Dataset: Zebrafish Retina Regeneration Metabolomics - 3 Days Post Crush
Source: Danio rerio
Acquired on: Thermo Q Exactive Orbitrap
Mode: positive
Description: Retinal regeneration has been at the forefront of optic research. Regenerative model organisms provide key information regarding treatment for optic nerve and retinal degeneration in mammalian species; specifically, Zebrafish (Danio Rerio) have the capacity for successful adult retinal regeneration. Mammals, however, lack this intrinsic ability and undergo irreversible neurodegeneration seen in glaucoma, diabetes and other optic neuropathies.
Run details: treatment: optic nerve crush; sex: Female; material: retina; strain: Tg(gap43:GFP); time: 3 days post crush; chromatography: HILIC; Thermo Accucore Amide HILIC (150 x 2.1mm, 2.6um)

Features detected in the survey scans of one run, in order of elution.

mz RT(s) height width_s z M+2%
200.032 487 3.4e5 15 - -
156.097 487 2.9e5 13 - -
388.221 487 2.3e5 7 - -
471.125 487 1.5e5 6 - -
130.602 487 1.5e5 6 - -
689.211 488 1.0e6 7 1 -
219.134 488 5.9e5 6 - -
333.188 488 5.5e5 3 - -
156.067 488 2.6e5 7 - -
156.102 488 2.4e5 8 - -
156.090 488 2.2e5 19 - -
109.029 488 2.0e5 17 - -
284.135 488 1.9e5 4 - -
156.094 488 1.8e5 21 - -
156.050 488 1.7e5 21 - -
127.039 490 6.0e5 18 - -
684.255 490 5.6e5 6 1 -
337.144 490 4.7e5 13 1 -
85.029 490 4.4e5 8 - -
97.029 490 4.3e5 8 - -
325.113 490 4.0e5 7 - -
145.050 490 3.8e5 7 - -
667.228 490 2.1e5 7 - -
156.051 490 1.9e5 6 - -
487.165 490 1.8e5 6 - -
310.113 491 1.7e6 5 1 -
147.076 491 9.6e5 5 - -
274.092 491 8.1e5 5 - -
130.050 491 7.1e5 5 - -
148.060 491 5.7e5 5 - -
337.199 491 2.8e5 12 2 -
164.092 491 2.6e5 6 - -
822.298 491 1.7e5 5 - -
142.938 492 2.5e5 5 - -
81.045 493 3.1e5 12 - -
111.069 493 3.0e5 21 - -
385.005 493 1.6e5 5 - -
123.594 494 4.2e5 4 - -
246.181 495 2.8e6 8 1 -
340.198 495 1.6e6 7 1 -
